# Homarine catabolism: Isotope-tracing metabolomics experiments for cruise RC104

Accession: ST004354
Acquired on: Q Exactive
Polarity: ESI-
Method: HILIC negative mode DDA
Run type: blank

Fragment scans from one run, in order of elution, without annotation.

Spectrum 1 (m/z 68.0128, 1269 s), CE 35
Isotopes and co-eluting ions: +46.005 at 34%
-----
68.0129;100.00
65.9973;2.71
50.0024;35.16
-----

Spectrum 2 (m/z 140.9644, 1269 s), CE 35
-----
114.0087;2.05
99.0551;2.06
74.9926;100.00
63.9612;6.16
-----

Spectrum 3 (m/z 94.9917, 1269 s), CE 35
-----
94.9918;100.00
76.9688;79.74
68.0129;2.05
58.9706;1.78
-----

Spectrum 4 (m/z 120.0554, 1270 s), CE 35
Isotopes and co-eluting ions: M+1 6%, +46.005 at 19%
-----
120.0556;100.00
105.0321;1.59
101.9571;0.75
94.9918;18.44
93.0445;1.14
93.0080;2.78
92.0241;1.39
79.0289;4.65
77.0132;1.12
66.9846;0.79
65.9973;1.31
65.0133;5.16
61.9871;1.37
61.0386;0.81
-----

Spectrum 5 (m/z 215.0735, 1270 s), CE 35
-----
215.0736;100.00
192.9511;5.79
188.9541;3.88
174.9404;8.97
149.1155;14.72
148.9609;34.25
147.0999;8.40
144.0081;5.76
143.9998;5.40
142.9963;4.35
93.0527;3.81
74.9926;3.72
66.9649;20.50
65.9570;10.83
-----

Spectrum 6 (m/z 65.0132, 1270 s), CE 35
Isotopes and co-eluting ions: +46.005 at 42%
-----
65.0133;100.00
64.0055;2.54
-----

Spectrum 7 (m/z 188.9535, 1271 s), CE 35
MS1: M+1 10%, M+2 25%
-----
188.9539;11.47
174.9405;8.85
162.0667;5.31
148.9610;100.00
148.0506;4.22
147.0670;5.87
132.9833;2.56
106.0399;5.33
105.0446;2.15
90.9702;5.87
81.0447;2.32
74.9926;18.25
65.0133;3.49
56.9946;6.22
-----

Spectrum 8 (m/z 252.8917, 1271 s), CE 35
-----
252.8927;10.11
239.9025;5.61
232.8956;100.00
226.9090;4.34
226.0728;4.69
219.9059;35.91
216.9226;6.48
212.9621;4.20
193.0481;3.67
171.0679;4.39
156.9418;5.58
90.9701;6.56
74.9926;29.25
61.9871;4.83
-----

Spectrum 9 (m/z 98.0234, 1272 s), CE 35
-----
98.0235;100.00
80.0242;2.23
75.0156;1.31
70.0286;3.35
66.0085;3.02
-----

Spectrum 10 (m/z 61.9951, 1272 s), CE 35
-----
61.9952;44.21
61.9871;100.00
60.9919;0.88
-----

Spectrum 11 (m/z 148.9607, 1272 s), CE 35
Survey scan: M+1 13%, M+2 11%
-----
148.9609;100.00
122.0347;1.90
121.0508;1.70
108.0554;1.34
107.0238;1.71
106.0398;10.48
82.0397;1.59
81.0445;1.82
74.9926;56.79
67.0289;1.44
65.9973;2.87
65.0132;1.68
-----

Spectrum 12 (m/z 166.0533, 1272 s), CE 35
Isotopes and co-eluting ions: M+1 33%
-----
166.0536;100.00
139.0504;5.38
124.0505;11.66
123.0551;2.28
109.0394;3.52
97.0395;7.83
95.0238;2.24
82.0399;5.35
81.0446;4.57
80.9640;2.61
79.9561;47.51
67.0290;3.14
65.0133;3.57
58.0286;2.65
-----

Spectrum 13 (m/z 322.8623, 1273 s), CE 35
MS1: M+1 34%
-----
322.8619;65.28
309.8933;8.12
296.9392;13.82
296.8827;78.56
282.9007;5.43
270.9034;5.34
256.9467;5.99
256.8903;100.00
226.9103;3.38
194.8901;2.72
190.9180;3.74
-----

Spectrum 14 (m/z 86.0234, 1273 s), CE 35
-----
86.0235;100.00
72.8763;3.87
68.0129;4.93
66.9839;3.83
62.9268;3.32
53.0189;3.22
-----

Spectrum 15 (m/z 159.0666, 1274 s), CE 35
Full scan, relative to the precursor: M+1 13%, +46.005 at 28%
-----
159.0666;72.07
132.0556;64.65
119.0477;19.01
118.9408;33.57
118.0398;29.66
106.0398;100.00
93.0528;15.99
92.9662;11.82
91.0290;15.16
90.9701;22.79
90.0085;11.41
78.9176;76.37
74.9925;58.89
65.0133;60.64
-----

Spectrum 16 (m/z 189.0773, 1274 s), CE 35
-----
189.0773;6.92
174.9405;8.76
162.0665;5.95
149.9617;5.50
148.9609;100.00
148.0507;5.55
147.0665;6.45
120.0555;4.07
106.0398;7.51
90.9700;6.40
82.0397;3.24
74.9925;15.72
65.0132;5.21
56.9946;9.22
-----

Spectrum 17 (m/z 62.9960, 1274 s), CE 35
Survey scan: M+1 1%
-----
62.9961;100.00
-----

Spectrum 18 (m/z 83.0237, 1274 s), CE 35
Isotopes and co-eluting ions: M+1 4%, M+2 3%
-----
83.0238;100.00
65.9973;0.63
65.0133;1.81
-----

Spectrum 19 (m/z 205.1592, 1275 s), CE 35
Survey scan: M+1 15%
-----
205.1593;100.00
190.9179;1.81
189.1277;0.66
178.0622;0.62
164.9387;3.43
163.0617;0.72
148.9611;1.02
138.9135;0.82
136.0508;0.88
90.9699;0.72
76.9901;0.83
74.9926;1.90
59.9841;0.71
56.9946;3.61
-----

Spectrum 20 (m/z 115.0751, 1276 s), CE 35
-----
115.0753;100.00
89.0133;14.99
74.9926;40.58
74.0238;4.06
73.0395;32.59
71.0490;16.06
71.0127;9.47
67.8864;4.13
66.9625;5.05
64.0180;8.83
59.0127;8.15
-----

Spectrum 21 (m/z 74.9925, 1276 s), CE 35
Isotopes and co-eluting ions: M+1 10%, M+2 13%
-----
74.9926;100.00
72.9919;0.67
59.9661;1.30
-----

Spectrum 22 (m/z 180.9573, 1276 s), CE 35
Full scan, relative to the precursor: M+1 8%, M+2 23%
-----
180.9575;4.57
158.9753;17.33
140.9646;45.26
74.9926;100.00
-----

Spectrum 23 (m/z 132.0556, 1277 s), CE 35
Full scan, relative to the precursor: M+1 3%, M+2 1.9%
-----
132.0556;87.01
105.0445;30.76
93.0000;2.72
91.0289;100.00
90.0336;2.89
90.0165;2.13
89.0131;2.71
81.0445;18.20
77.0133;3.97
67.0289;63.48
65.0132;15.47
64.0180;6.93
50.0023;3.27
-----

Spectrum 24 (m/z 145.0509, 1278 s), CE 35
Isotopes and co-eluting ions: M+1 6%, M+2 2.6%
-----
145.0510;51.51
118.0399;100.00
105.0321;3.01
104.0325;2.17
104.0241;3.09
100.9248;2.41
92.0240;2.46
82.8660;2.46
77.0133;12.29
76.0987;2.17
65.0133;7.50
64.0180;2.88
59.0473;2.15
51.9583;2.41
-----

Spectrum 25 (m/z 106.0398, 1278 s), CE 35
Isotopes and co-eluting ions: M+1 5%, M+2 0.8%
-----
106.0399;100.00
79.0290;0.98
70.8942;0.53
67.9283;0.59
65.0133;16.24
64.0181;12.14
-----

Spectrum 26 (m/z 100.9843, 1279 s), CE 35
-----
76.0464;12.97
76.0296;12.02
74.9926;46.51
60.9920;37.23
58.0286;100.00
57.0334;15.63
56.9945;74.21
-----

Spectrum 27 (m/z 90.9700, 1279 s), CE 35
-----
90.9701;100.00
82.0832;0.67
74.9895;11.19
70.0218;0.97
64.0181;2.74
64.0055;0.86
59.9661;1.59
50.9015;0.81
50.0446;0.79
50.0024;14.36
-----

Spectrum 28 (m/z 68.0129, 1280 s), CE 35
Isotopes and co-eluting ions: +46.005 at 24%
-----
68.0129;100.00
65.9973;2.83
50.0024;36.94
-----

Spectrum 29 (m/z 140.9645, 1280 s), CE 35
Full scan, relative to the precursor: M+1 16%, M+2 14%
-----
99.0552;3.39
74.9926;100.00
63.9613;5.25
-----

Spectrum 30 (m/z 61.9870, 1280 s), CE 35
-----
61.9952;47.02
61.9871;100.00
60.9919;0.89
-----

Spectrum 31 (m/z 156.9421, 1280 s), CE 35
-----
156.9426;4.55
130.0399;7.83
115.0290;2.62
93.0526;14.45
92.0493;2.86
90.9701;100.00
74.9925;3.83
65.0133;2.86
-----

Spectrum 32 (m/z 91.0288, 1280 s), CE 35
-----
91.0289;100.00
75.9610;1.64
74.9895;29.75
65.0133;3.23
64.0180;4.21
59.9661;2.06
58.9403;1.45
50.0024;23.06
-----

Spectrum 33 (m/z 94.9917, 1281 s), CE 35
-----
94.9918;100.00
76.9688;67.19
68.0129;1.94
58.9707;1.59
-----

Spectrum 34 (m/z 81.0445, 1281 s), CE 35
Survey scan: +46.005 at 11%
-----
81.0446;100.00
65.0133;17.49
64.0180;5.04
50.8947;0.62
-----

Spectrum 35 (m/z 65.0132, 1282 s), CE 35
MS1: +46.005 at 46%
-----
65.0133;100.00
64.0054;2.63
-----

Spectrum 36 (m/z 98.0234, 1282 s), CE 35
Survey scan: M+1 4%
-----
98.0235;100.00
80.0242;2.85
70.0286;4.33
66.0085;3.33
-----

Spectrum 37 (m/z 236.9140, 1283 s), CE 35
-----
223.9248;26.40
210.0778;33.30
203.9283;66.91
195.0667;11.86
183.0671;24.05
156.9421;22.24
115.8977;11.59
74.9926;100.00
66.9010;14.97
-----

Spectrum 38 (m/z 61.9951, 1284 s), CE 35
-----
61.9952;46.12
61.9871;100.00
60.9919;0.74
-----

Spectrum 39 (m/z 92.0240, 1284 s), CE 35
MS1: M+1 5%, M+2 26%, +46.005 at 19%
-----
92.0241;62.21
65.0133;100.00
50.0024;5.11
-----

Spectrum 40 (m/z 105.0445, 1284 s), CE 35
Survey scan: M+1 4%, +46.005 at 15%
-----
105.0446;100.00
102.9215;0.90
78.0337;2.24
75.0077;1.00
65.0134;5.48
64.0181;26.51
-----

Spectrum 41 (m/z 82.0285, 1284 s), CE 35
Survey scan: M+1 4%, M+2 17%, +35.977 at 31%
-----
82.0286;100.00
66.0085;3.71
65.9973;9.64
64.0181;6.18
55.0177;1.27
-----

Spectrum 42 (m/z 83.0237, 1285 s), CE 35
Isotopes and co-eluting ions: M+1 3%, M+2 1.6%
-----
83.0238;100.00
65.9973;0.69
65.0133;2.03
56.0004;0.59
-----

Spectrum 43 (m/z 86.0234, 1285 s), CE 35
-----
86.0235;100.00
73.0186;2.95
72.9737;2.90
72.9674;4.43
68.0129;3.69
66.9909;3.13
52.8934;2.79
-----

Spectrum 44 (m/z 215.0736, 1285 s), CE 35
-----
215.0736;100.00
192.9512;5.22
188.9537;3.49
174.9404;8.69
149.1156;14.51
148.9609;32.67
147.0998;7.95
144.0079;3.91
143.9999;5.04
142.9963;4.58
93.0527;3.40
74.9925;3.74
66.9648;22.57
65.9570;11.96
-----

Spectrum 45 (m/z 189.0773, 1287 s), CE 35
-----
189.0776;4.54
174.9403;9.30
162.0665;3.53
149.9615;3.49
148.9609;100.00
148.0506;4.31
147.0667;5.02
106.0398;6.02
90.9701;5.66
82.0398;2.62
74.9925;16.71
65.9973;2.45
65.0133;3.31
56.9946;5.87
-----

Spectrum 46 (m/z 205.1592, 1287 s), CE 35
-----
205.1592;100.00
190.9187;1.03
181.9130;0.57
178.0614;1.41
164.9386;3.70
163.0613;0.81
148.9608;1.56
138.9134;1.29
90.9701;1.10
83.0240;0.51
82.0398;0.62
74.9925;1.72
59.9840;1.22
56.9945;4.29
-----

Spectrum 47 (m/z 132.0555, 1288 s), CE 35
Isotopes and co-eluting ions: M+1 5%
-----
132.0556;96.48
106.0399;3.15
105.0446;31.05
93.0001;2.08
91.0289;100.00
90.0336;3.41
90.0166;2.58
81.0445;17.86
77.0132;3.64
67.0289;64.89
65.0133;16.58
64.0181;7.35
50.0023;3.65
-----

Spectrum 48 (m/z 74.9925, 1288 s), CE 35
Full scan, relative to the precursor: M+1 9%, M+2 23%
-----
74.9926;100.00
72.9919;0.70
59.9660;1.45
-----

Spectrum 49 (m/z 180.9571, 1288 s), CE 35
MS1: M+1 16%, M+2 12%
-----
180.9572;3.98
158.9753;15.06
140.9646;46.24
74.9926;100.00
-----

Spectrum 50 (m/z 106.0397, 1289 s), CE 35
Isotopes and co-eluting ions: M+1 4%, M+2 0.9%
-----
106.0399;100.00
102.8814;0.52
81.9986;0.52
79.0290;0.96
65.0133;15.25
64.0180;11.18
-----

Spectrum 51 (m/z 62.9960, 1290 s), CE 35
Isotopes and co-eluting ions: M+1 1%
-----
62.9961;100.00
60.9919;0.56
-----

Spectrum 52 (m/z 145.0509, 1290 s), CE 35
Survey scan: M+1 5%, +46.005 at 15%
-----
145.0511;51.61
130.0276;3.16
125.9663;2.96
119.0242;3.04
118.0399;100.00
105.0320;2.75
104.0243;3.43
91.0288;4.50
77.0133;13.76
65.0133;7.65
64.0181;3.84
51.9214;2.23
-----

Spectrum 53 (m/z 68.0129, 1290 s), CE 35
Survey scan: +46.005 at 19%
-----
68.0129;100.00
65.9973;3.08
50.0024;35.52
-----

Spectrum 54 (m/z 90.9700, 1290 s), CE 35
-----
90.9701;100.00
89.0983;0.73
85.0921;0.75
74.9895;11.75
65.0132;0.88
64.0180;2.32
59.9660;1.23
50.0024;11.22
-----

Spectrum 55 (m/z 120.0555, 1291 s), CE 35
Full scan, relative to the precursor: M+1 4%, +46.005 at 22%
-----
120.0556;100.00
105.0320;1.59
94.9918;18.33
93.0446;0.73
93.0081;1.82
92.0243;0.72
79.0288;4.43
77.0132;0.71
69.9414;0.87
65.9973;1.04
65.0133;6.16
61.9872;1.02
-----

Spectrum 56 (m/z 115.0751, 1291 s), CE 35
-----
115.0752;100.00
97.9297;5.48
89.0133;14.23
74.9925;37.11
74.0235;3.93
73.0394;30.62
71.0490;18.38
71.0127;8.21
59.0126;8.14
56.0714;3.93
53.0180;3.66
-----

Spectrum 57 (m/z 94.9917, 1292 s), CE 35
-----
94.9918;100.00
76.9688;81.15
68.0129;2.05
58.9707;2.91
-----

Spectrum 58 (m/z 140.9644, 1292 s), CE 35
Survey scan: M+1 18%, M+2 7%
-----
114.0085;2.35
99.0552;3.71
74.9926;100.00
63.9612;6.12
-----

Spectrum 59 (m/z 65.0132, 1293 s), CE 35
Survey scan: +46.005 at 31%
-----
65.0133;100.00
64.9690;0.52
64.0055;2.43
-----

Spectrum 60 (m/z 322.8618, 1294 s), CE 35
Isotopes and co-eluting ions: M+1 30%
-----
322.8619;61.91
309.8937;8.11
302.0333;5.54
300.8787;5.92
296.9396;5.46
296.8828;65.23
282.9005;5.52
270.9037;7.06
256.9463;3.71
256.8904;100.00
242.9034;3.62
218.0813;12.28
218.0685;6.32
157.1974;3.65
-----

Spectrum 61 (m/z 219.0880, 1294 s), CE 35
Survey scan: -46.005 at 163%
-----
219.0885;52.02
204.8275;37.05
192.0772;52.53
152.9991;40.26
152.9540;100.00
135.1145;33.53
114.0961;39.41
113.0653;40.46
82.0398;46.14
78.9175;36.37
67.0805;43.98
58.0243;32.85
55.0670;40.63
52.0113;34.89
-----

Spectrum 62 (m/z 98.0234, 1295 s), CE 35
-----
98.0235;100.00
80.0241;3.78
80.0129;1.93
72.9198;1.70
70.0285;4.10
68.0240;1.93
66.0085;5.58
-----

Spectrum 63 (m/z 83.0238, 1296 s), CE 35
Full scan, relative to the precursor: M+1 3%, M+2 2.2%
-----
83.0238;100.00
68.0003;0.91
65.0133;1.95
-----

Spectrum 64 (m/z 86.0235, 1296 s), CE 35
-----
86.0235;100.00
72.9904;4.16
72.9197;4.30
71.9470;3.09
69.9602;4.49
67.0031;4.11
66.9998;3.49
55.0467;3.15
-----

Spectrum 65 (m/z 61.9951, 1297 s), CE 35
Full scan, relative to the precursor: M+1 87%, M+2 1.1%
-----
61.9952;46.07
61.9871;100.00
60.9919;0.81
-----

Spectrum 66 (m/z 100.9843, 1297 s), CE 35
-----
74.9926;59.55
60.9920;45.31
58.0286;100.00
56.9946;75.57
-----

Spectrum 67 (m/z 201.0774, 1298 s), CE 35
-----
201.0776;20.75
174.9740;14.90
174.0775;7.21
174.0664;15.56
160.0505;7.99
159.0664;8.42
137.0349;18.26
134.9807;11.57
132.0556;8.40
120.9711;40.84
94.9918;100.00
74.9926;7.21
65.9972;7.09
65.0132;9.63
-----

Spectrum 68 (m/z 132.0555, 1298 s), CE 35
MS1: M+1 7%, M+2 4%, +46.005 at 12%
-----
132.0557;80.13
105.0447;31.27
91.0290;100.00
90.0337;3.22
90.0166;3.44
81.0446;20.92
77.0133;3.92
67.0290;70.26
65.0134;14.72
64.0181;6.62
58.0287;2.82
50.0024;4.67
-----

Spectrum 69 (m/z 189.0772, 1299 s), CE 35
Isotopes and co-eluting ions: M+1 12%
-----
189.0772;5.94
174.9403;9.75
162.0664;4.74
149.9617;4.92
148.9609;100.00
148.0507;5.00
147.0666;6.54
120.0555;2.78
106.0398;7.29
90.9700;5.52
82.0398;2.78
74.9925;17.65
65.0132;3.70
56.9945;8.49
-----

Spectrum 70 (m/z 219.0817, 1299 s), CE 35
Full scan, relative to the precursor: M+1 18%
-----
204.0963;65.20
155.9083;74.89
152.9537;100.00
123.0552;67.00
121.0393;71.56
106.0398;71.40
99.8947;64.30
73.0076;64.94
72.9787;65.10
72.9420;81.25
50.0185;57.15
-----

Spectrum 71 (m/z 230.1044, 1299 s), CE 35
-----
230.1040;28.37
225.2824;25.42
216.8980;35.16
203.0931;48.83
203.0569;33.18
194.9788;25.61
190.9180;57.08
164.9383;27.91
148.9610;100.00
148.0508;39.33
83.0378;24.46
74.9926;63.18
65.9973;46.17
65.0134;31.79
-----

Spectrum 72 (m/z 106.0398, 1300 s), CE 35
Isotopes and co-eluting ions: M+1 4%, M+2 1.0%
-----
106.0399;100.00
102.9224;0.72
79.0288;0.53
65.0133;15.77
64.0181;11.25
-----

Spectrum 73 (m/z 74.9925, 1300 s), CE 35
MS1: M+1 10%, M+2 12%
-----
74.9926;100.00
72.9919;1.06
59.9661;1.81
-----

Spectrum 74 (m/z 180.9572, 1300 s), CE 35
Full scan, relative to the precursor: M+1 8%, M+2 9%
-----
180.9574;4.85
158.9751;17.05
140.9645;45.17
74.9925;100.00
-----

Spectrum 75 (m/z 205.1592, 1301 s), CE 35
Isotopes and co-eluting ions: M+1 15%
-----
205.1591;100.00
190.9178;1.31
178.0612;1.29
164.9385;3.34
163.0614;1.10
148.9610;1.67
138.9133;0.78
136.0506;0.74
90.9700;0.71
82.0397;0.69
76.9900;0.88
74.9925;1.60
59.9840;1.12
56.9945;4.50
-----

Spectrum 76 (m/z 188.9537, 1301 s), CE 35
-----
188.9536;11.02
174.9403;10.27
162.0663;6.09
148.9608;100.00
148.0506;5.15
147.0664;5.70
132.9832;2.71
109.0395;2.27
106.0398;5.76
90.9701;6.35
74.9925;15.06
65.9973;2.87
65.0132;3.36
56.9945;5.34
-----

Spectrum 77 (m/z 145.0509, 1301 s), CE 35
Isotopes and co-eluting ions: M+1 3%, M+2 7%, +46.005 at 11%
-----
145.0510;42.80
140.9102;2.37
119.0239;2.28
118.0400;100.00
105.0322;4.60
104.0240;2.46
91.0290;3.73
84.1006;2.33
77.0134;12.10
73.0001;2.31
69.9383;2.32
65.9972;2.20
65.0133;5.93
64.0181;5.21
-----

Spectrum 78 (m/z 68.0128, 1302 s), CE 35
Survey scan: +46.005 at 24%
-----
68.0129;100.00
65.9973;3.25
50.0024;34.67
-----

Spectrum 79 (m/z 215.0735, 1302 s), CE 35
-----
215.0736;100.00
192.9510;5.85
188.9538;4.05
174.9403;9.00
149.1156;12.24
148.9609;35.57
147.0999;8.79
144.0079;5.01
143.9997;4.98
142.9963;3.88
92.0493;3.34
74.9925;3.59
66.9648;22.50
65.9570;12.26
-----

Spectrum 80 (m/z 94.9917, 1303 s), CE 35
-----
94.9917;100.00
76.9688;79.59
68.0130;1.77
58.9707;2.38
-----

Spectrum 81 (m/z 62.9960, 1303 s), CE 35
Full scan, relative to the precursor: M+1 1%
-----
62.9961;100.00
-----

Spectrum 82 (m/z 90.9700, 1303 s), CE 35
-----
90.9701;100.00
74.9895;10.41
73.0853;0.75
65.0133;1.13
64.0180;2.32
60.9866;0.71
50.0024;12.02
-----

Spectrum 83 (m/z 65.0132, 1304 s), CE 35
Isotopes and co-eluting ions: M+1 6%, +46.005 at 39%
-----
65.0133;100.00
64.0054;2.55
-----

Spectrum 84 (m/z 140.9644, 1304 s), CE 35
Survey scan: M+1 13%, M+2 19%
-----
140.9648;2.42
114.0085;2.09
99.0551;3.69
74.9926;100.00
63.9612;7.53
-----

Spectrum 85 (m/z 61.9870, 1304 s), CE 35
-----
61.9952;48.12
61.9872;100.00
60.9919;0.85
-----

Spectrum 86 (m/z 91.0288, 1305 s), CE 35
-----
91.0289;100.00
74.9895;20.76
65.0306;1.06
65.0133;2.02
64.0180;3.24
59.9660;1.50
50.0024;21.74
-----

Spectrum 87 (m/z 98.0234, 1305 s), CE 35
-----
98.0235;100.00
88.1039;1.36
83.8880;1.58
80.0241;3.21
80.0129;2.31
75.8900;1.19
70.0285;3.06
69.9126;1.44
67.0277;1.76
66.0085;4.37
-----

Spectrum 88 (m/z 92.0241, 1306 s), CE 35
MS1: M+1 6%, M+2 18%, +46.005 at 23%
-----
92.0241;61.67
65.0133;100.00
50.0024;6.94
-----

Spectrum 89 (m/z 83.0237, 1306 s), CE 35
-----
83.0238;100.00
68.0003;0.72
65.0133;2.07
-----

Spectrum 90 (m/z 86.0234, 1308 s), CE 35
-----
86.0235;100.00
82.4402;3.20
72.9200;2.85
72.2207;2.94
69.8492;2.99
64.2058;2.50
58.3214;2.62
53.7976;2.85
53.6123;2.76
-----

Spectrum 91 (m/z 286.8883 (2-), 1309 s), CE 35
-----
330.9090;10.44
286.8903;35.42
282.9010;9.96
274.4005;14.34
273.8988;98.73
260.9093;35.74
253.9018;17.30
246.9296;100.00
240.9126;29.44
224.9474;38.23
206.9367;26.68
180.9572;29.74
140.9645;9.69
74.9925;37.89
-----
